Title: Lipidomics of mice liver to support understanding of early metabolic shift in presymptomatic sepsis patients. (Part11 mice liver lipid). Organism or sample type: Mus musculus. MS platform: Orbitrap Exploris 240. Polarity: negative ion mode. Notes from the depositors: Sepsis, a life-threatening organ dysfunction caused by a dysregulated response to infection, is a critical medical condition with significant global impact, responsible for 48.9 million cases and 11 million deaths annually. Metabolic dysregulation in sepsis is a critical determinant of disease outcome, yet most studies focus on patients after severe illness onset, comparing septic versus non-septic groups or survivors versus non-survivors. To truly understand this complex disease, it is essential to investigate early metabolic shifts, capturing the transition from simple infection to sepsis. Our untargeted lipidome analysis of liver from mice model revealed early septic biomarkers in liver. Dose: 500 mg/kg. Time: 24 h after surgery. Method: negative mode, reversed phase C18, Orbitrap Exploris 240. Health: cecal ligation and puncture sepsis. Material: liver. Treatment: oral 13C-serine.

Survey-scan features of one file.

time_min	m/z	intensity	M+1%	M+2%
8.21	834.451	1.9e5	50	-
8.21	1452.005	1.7e5	91	76
8.21	926.463	1.1e5	47	-
8.21	1110.399	9.1e4	59	-
8.21	862.441	8.9e4	69	-
8.21	1027.524	8.6e4	-	-
8.21	934.442	7.2e4	-	-
8.21	344.135	5.7e4	-	-
8.22	810.566	3.4e5	50	18
8.22	958.533	3.2e5	-	-
8.22	980.440	3.1e5	53	-
8.22	790.559	2.8e5	51	-
8.22	974.423	2.2e5	-	-
8.22	521.083	1.2e5	44	-
8.22	902.427	1.2e5	57	57
8.22	1498.085	9.3e4	76	-
8.22	861.450	9.2e4	-	-
8.22	845.565	8.1e4	-	-
8.22	1012.454	7.0e4	-	-
8.22	836.436	6.7e4	-	-
8.22	945.471	6.6e4	-	-
8.22	976.429	6.3e4	41	-
8.22	923.581	6.2e4	-	-
8.22	948.508	5.9e4	-	-
8.22	868.430	5.8e4	-	-
8.23	812.475	3.4e5	-	-
8.23	851.485	3.0e5	-	-
8.23	788.523	2.6e5	50	-
8.23	928.425	1.2e5	-	-
8.23	840.454	1.1e5	49	71
8.23	820.548	9.8e4	-	-
8.23	896.427	8.6e4	61	-
8.23	958.450	7.1e4	75	-
8.23	857.440	5.8e4	-	-
8.24	667.141	2.8e5	66	51
8.24	831.585	2.3e5	26	-
8.24	918.470	2.0e5	54	18
8.24	818.547	2.0e5	-	-
8.24	306.937	1.5e5	-	-
8.24	964.550	1.5e5	63	23
8.24	866.455	1.5e5	52	-
8.24	1048.429	1.0e5	-	-
8.24	495.244	7.5e4	-	-
8.24	467.189	7.1e4	-	-
8.24	970.416	7.1e4	-	-
8.24	912.539	6.1e4	-	-
8.26	959.536	1.8e5	39	-
8.26	248.960	9.6e4	-	-
8.26	918.407	9.1e4	58	-
8.26	880.540	9.0e4	63	-
8.26	543.224	8.2e4	32	-
8.26	996.414	7.4e4	81	-
8.26	318.023	6.6e4	-	-
8.27	1026.520	1.8e5	-	-
8.27	636.278	7.3e4	41	-
8.28	814.498	1.5e5	48	-
8.28	944.465	9.5e4	-	-
8.28	792.571	5.9e4	-	-
8.30	636.482	2.2e5	47	-
8.30	212.946	6.6e4	-	-
8.31	568.494	2.9e5	42	-
8.31	558.466	1.8e5	32	37
8.32	899.565	1.9e5	61	24
8.33	585.484	1.0e5	-	-
8.34	263.889	8.7e4	-	-
8.41	844.511	8.1e4	65	25
8.41	391.031	6.3e4	-	-
8.41	906.481	6.2e4	55	-
8.42	812.544	1.3e5	48	25
8.42	836.540	6.4e4	81	-
8.43	255.822	1.4e5	-	-
8.43	908.562	1.1e5	45	-
8.43	854.511	9.7e4	-	-
8.43	800.481	8.5e4	-	-
8.44	871.484	3.1e5	-	-
8.44	1068.426	1.1e5	66	23
8.44	928.438	8.2e4	-	-
8.44	839.494	8.1e4	39	-
8.44	874.501	7.6e4	58	-
8.45	876.498	3.2e5	-	-
8.45	810.518	1.9e5	32	-
8.45	902.496	1.2e5	54	-
8.45	824.484	1.2e5	-	-
8.45	944.485	1.1e5	53	-
8.45	1007.458	9.6e4	-	-
8.45	274.960	9.1e4	-	-
8.45	922.492	7.5e4	57	-
8.45	954.442	6.2e4	87	70
8.45	1022.430	6.0e4	75	-
8.47	215.868	2.1e5	-	-
8.47	1000.439	1.6e5	47	25
8.47	217.866	1.5e5	-	-
8.47	257.819	1.5e5	-	-
8.47	229.920	1.4e5	-	-
8.47	492.109	1.4e5	-	-
8.47	494.106	1.2e5	28	41
8.47	212.911	1.1e5	-	-
8.47	231.918	8.9e4	-	-
8.47	220.814	6.0e4	-	-
8.47	313.968	5.8e4	-	-
8.48	798.481	2.2e5	-	-
8.48	261.892	1.3e5	-	-
8.48	860.469	1.3e5	59	-
8.48	892.472	8.5e4	65	-
8.48	1136.414	7.3e4	-	-
8.48	1074.443	7.1e4	66	-
8.48	1482.055	6.5e4	114	52
8.48	223.840	6.2e4	-	-
8.48	855.513	6.2e4	69	-
8.48	885.449	6.0e4	-	-
8.49	838.491	1.9e5	-	-
8.49	1006.455	1.8e5	-	-
8.49	877.501	1.7e5	41	-
8.49	872.488	1.3e5	31	-
8.49	825.496	1.2e5	38	-
8.49	348.984	6.8e4	-	-
8.49	996.429	6.5e4	-	-
8.49	884.562	5.9e4	-	-
8.50	308.908	9.4e4	-	-
8.51	944.422	5.9e4	71	-
8.55	288.936	2.3e5	-	-
8.55	424.911	5.9e4	-	-
8.57	310.931	1.8e5	-	-
8.58	209.834	8.3e4	-	-
8.58	576.863	8.0e4	-	-
8.59	226.966	7.6e4	-	-
8.62	502.859	1.2e5	-	-
8.62	300.902	5.9e4	-	-
8.63	378.918	1.4e5	-	-
8.66	812.581	3.2e5	54	17
8.67	440.889	2.5e5	-	-
8.67	372.901	1.8e5	10	-
8.68	321.904	8.3e4	-	-
8.68	833.514	8.0e4	-	-
8.69	508.876	1.4e5	-	-
8.69	894.481	1.1e5	46	27
8.69	748.528	8.4e4	35	-
8.70	878.591	2.4e5	58	-
8.70	205.840	2.4e5	-	-
8.70	962.467	6.3e4	54	-
8.70	218.817	6.2e4	-	-
8.70	303.939	6.2e4	-	-
8.71	207.837	2.5e5	-	-
8.71	832.510	1.5e5	-	-
8.72	248.900	1.1e5	-	-
8.72	752.523	1.0e5	49	27
8.77	638.834	7.6e4	-	-
8.78	766.533	2.8e5	39	-
8.78	709.552	9.2e4	41	-
8.80	884.563	1.8e5	50	17
8.83	838.596	3.3e5	50	-
8.83	819.587	7.1e4	-	-
8.83	913.582	6.9e4	68	-
8.83	446.906	6.0e4	-	-
8.84	946.532	8.7e4	70	-
8.86	570.847	1.3e5	-	-
8.86	232.915	6.1e4	-	-
8.87	887.566	1.1e5	58	26
8.87	434.872	1.1e5	-	-
8.89	294.885	1.1e5	-	-
8.93	852.470	1.6e5	51	-
8.95	790.500	2.7e5	42	13
8.95	842.591	1.2e5	-	-
8.95	313.054	1.1e5	-	-
8.96	920.458	9.8e4	61	-
8.96	922.578	8.6e4	-	-
8.96	543.224	8.3e4	-	-
8.96	858.487	7.7e4	66	-
8.96	440.910	5.7e4	-	-
8.97	1086.128	1.4e5	108	68
8.97	460.104	6.1e4	-	-
8.98	347.020	9.2e4	-	-
8.98	212.946	8.2e4	-	-
8.98	843.591	8.1e4	-	-
8.99	207.976	3.4e5	-	-
8.99	208.977	1.3e5	-	-
8.99	201.071	1.1e5	-	-
8.99	1212.513	9.7e4	-	-
8.99	1005.540	9.0e4	-	-
8.99	1027.528	8.3e4	-	-
8.99	1140.512	7.6e4	-	-
8.99	1161.504	7.6e4	-	-
9.00	936.550	3.3e5	58	49
9.00	775.596	3.0e5	51	-
9.00	992.571	2.3e5	86	-
9.00	998.525	2.2e5	-	-
9.00	203.087	2.1e5	-	-
9.00	1085.127	1.3e5	-	-
9.00	203.074	8.6e4	-	-
9.00	953.537	6.9e4	-	-
9.00	1196.465	6.9e4	-	-
9.00	1128.547	6.9e4	72	-
9.00	1192.520	6.2e4	-	-
9.01	1144.525	3.2e5	-	-
9.01	963.560	2.4e5	54	22
9.01	1138.508	2.1e5	-	-
9.01	491.359	2.1e5	-	-
9.01	1066.512	1.8e5	62	69
9.01	1031.547	1.2e5	-	-
9.01	465.247	1.2e5	-	-
9.01	1094.516	1.1e5	49	40
9.01	1014.505	1.0e5	77	-
9.01	1134.499	9.2e4	75	50
9.01	1146.531	8.7e4	-	-
9.01	318.023	8.2e4	-	-
9.01	1080.552	7.5e4	-	-
9.01	1268.464	6.8e4	-	-
9.01	1017.577	6.5e4	-	-
9.01	952.529	6.3e4	-	-
9.01	1122.529	6.1e4	-	-
9.02	871.565	2.0e5	-	-
9.02	1206.496	1.9e5	72	40
9.02	1040.568	1.4e5	59	-
9.02	1025.536	1.1e5	-	-
9.02	1093.518	9.5e4	-	-
9.02	535.288	8.9e4	-	-
9.02	879.505	8.4e4	-	-
9.02	1061.562	8.1e4	-	-
9.02	909.205	7.6e4	-	-
9.02	1098.526	7.6e4	78	-
9.02	1024.523	7.0e4	-	-
9.02	995.577	6.7e4	-	-
9.03	1012.572	1.4e5	69	-
9.03	1004.538	1.4e5	-	-
9.03	1025.161	8.7e4	88	97
9.03	777.603	8.4e4	-	-
9.03	1032.535	6.1e4	-	-
9.03	344.135	5.9e4	-	-
9.05	249.978	2.9e5	-	-
9.05	239.949	2.4e5	-	-
9.05	235.926	2.1e5	-	-
9.05	225.897	1.7e5	-	-
9.05	999.527	1.3e5	76	45
9.05	1137.505	1.1e5	-	-
9.05	239.903	1.0e5	-	-
9.05	522.195	9.5e4	-	-
9.05	205.988	7.9e4	-	-
9.05	241.946	7.6e4	-	-
9.05	1160.497	7.6e4	-	-
9.05	227.894	6.3e4	-	-
9.05	1128.478	5.8e4	-	-
9.06	817.158	3.2e5	80	67
9.06	962.553	2.9e5	-	-
9.06	895.581	2.9e5	75	26
9.06	1082.554	1.9e5	79	-
9.06	727.108	1.5e5	-	-
9.06	1139.511	1.5e5	-	-
9.06	728.108	1.2e5	74	35
9.06	788.580	1.2e5	59	-
9.06	1092.509	1.1e5	-	-
9.06	1069.516	1.1e5	-	-
9.06	1026.527	1.1e5	-	-
9.06	994.573	1.0e5	-	-
9.06	1020.519	1.0e5	-	-
9.06	1274.482	9.1e4	-	-
9.06	492.362	8.6e4	-	-
9.06	1082.489	8.0e4	-	-
9.06	1006.538	8.0e4	-	-
9.06	907.207	7.7e4	-	-
9.06	1065.523	7.3e4	-	-
9.06	1062.563	7.1e4	-	-
9.06	1079.547	6.1e4	-	-
9.07	1145.527	2.0e5	-	-
9.07	1016.574	1.6e5	-	-
9.07	878.500	1.4e5	-	-
9.07	1060.560	1.0e5	-	-
9.07	1011.558	9.8e4	-	-
9.07	939.552	8.7e4	-	-
9.07	1028.521	7.9e4	-	-
9.07	908.208	7.8e4	-	-
9.07	821.514	7.7e4	-	-
9.07	687.496	6.8e4	-	-
9.07	1213.517	6.7e4	-	-
9.07	507.294	6.5e4	-	-
9.08	1030.538	1.5e5	-	-
9.08	203.082	1.1e5	-	-
9.08	882.481	9.4e4	53	-
9.08	883.608	7.3e4	-	-
9.08	821.156	6.0e4	-	-
9.08	1199.475	5.7e4	-	-
9.09	1108.552	9.7e4	-	-
9.09	1021.524	7.1e4	-	-
9.09	1275.486	6.4e4	-	-
9.09	1083.494	5.9e4	-	-
9.10	229.921	1.4e5	-	-
9.10	257.955	8.7e4	-	-
9.10	513.169	6.1e4	-	-
9.11	820.510	1.3e5	-	-
9.11	728.524	6.2e4	52	-
9.12	790.539	1.5e5	70	-
9.13	848.554	6.5e4	-	-
9.14	271.007	2.0e5	-	-
9.14	914.535	9.3e4	-	-
9.15	816.517	7.5e4	58	-
9.15	972.596	7.1e4	57	-
9.15	1044.494	6.0e4	53	-
9.17	908.517	1.9e5	52	16
9.17	976.505	1.3e5	46	-
9.17	836.520	6.2e4	-	-
9.18	846.547	3.3e5	51	-
9.18	838.558	1.1e5	57	-
9.18	830.523	6.5e4	-	-
9.18	391.031	5.8e4	-	-
9.19	769.537	6.2e4	-	-
9.20	221.842	3.2e5	-	-
9.20	205.840	1.9e5	-	-
9.20	255.822	1.4e5	-	-
9.20	261.892	1.3e5	-	-
9.20	209.834	6.9e4	-	-
9.20	212.911	6.9e4	-	-
9.22	378.918	1.3e5	-	-
9.22	492.109	9.4e4	-	-
9.23	508.876	1.2e5	-	-
9.23	321.904	9.0e4	-	-
9.24	576.863	7.9e4	-	-
9.25	316.887	5.9e4	-	-
9.27	207.837	2.0e5	-	-
9.27	257.819	1.3e5	-	-
9.29	440.889	2.3e5	-	-
9.29	570.847	1.1e5	-	-
9.29	502.859	1.1e5	-	-
9.29	638.834	7.7e4	-	-
9.31	248.900	1.1e5	-	-
9.32	232.915	5.8e4	-	-
9.32	303.939	5.7e4	-	-
9.33	366.911	5.7e4	-	-
9.34	204.974	2.6e5	-	-
9.34	791.542	1.4e5	47	-
9.35	854.591	3.3e5	56	17
9.36	1200.467	1.1e5	-	-
9.36	203.978	8.7e4	-	-
9.38	790.539	2.1e5	-	-
9.38	1009.479	8.0e4	-	-
9.38	295.043	6.0e4	-	-
9.38	1128.470	5.7e4	68	-
9.39	254.957	1.7e5	-	-
9.39	774.543	7.1e4	-	-
9.40	1201.469	7.4e4	-	-
9.40	1014.489	7.0e4	-	-
9.40	1096.508	6.0e4	-	-
9.41	931.524	9.6e4	-	-
9.41	205.988	8.0e4	-	-
9.41	1088.484	6.8e4	-	-
9.41	914.493	6.0e4	-	-
9.42	1132.479	2.2e5	58	39
9.42	211.949	1.0e5	-	-
9.42	950.508	8.6e4	-	-
9.42	1194.449	7.3e4	-	-
9.42	1082.471	6.5e4	-	-
9.42	1088.128	6.2e4	-	-
9.43	918.555	3.1e5	-	-
9.43	889.545	2.7e5	-	-
9.43	875.571	2.1e5	24	-
9.43	698.512	1.6e5	45	-
9.43	951.520	1.0e5	-	-
9.43	967.555	9.7e4	-	-
9.43	941.495	9.0e4	-	-
9.43	740.523	8.3e4	-	-
9.43	1048.514	7.6e4	91	-
9.43	1062.481	7.5e4	-	-
9.43	201.147	6.5e4	-	-
9.43	817.553	5.8e4	-	-
9.43	417.207	5.7e4	-	-
9.44	1070.508	3.5e5	60	-
9.44	924.510	2.6e5	58	-
9.44	957.532	1.6e5	-	-
9.44	1019.504	1.5e5	-	-
9.44	744.551	1.5e5	52	-
9.44	805.677	1.4e5	-	-
9.44	1018.494	1.3e5	-	-
9.44	1008.474	1.3e5	-	-
9.44	1024.511	9.7e4	-	-
9.44	300.013	9.2e4	-	-
9.44	932.521	8.0e4	-	-
9.44	798.552	7.0e4	-	-
9.45	947.508	9.0e4	-	-
9.45	878.509	8.3e4	79	-
9.45	1086.129	7.9e4	100	-
9.45	258.952	7.4e4	-	-
9.45	842.591	7.3e4	-	-
9.45	949.508	6.2e4	-	-
9.46	940.490	1.6e5	-	-
9.46	1063.489	1.1e5	-	-
9.46	1076.460	8.9e4	-	-
9.46	1262.436	6.0e4	-	-
9.47	1064.491	3.3e5	45	24
9.47	956.523	2.2e5	-	-
9.47	992.494	2.1e5	70	-
9.47	966.549	1.9e5	-	-
9.47	890.549	1.3e5	-	-
9.47	1020.500	1.1e5	48	51
9.47	1034.538	1.0e5	57	-
9.47	991.508	8.0e4	-	-
9.47	988.547	6.7e4	-	-
9.47	1148.453	6.3e4	-	-
9.48	919.558	2.0e5	62	25
9.48	804.652	2.0e5	60	-
9.48	995.501	1.2e5	-	-
9.48	954.506	8.5e4	-	-
9.48	1085.128	8.5e4	-	-
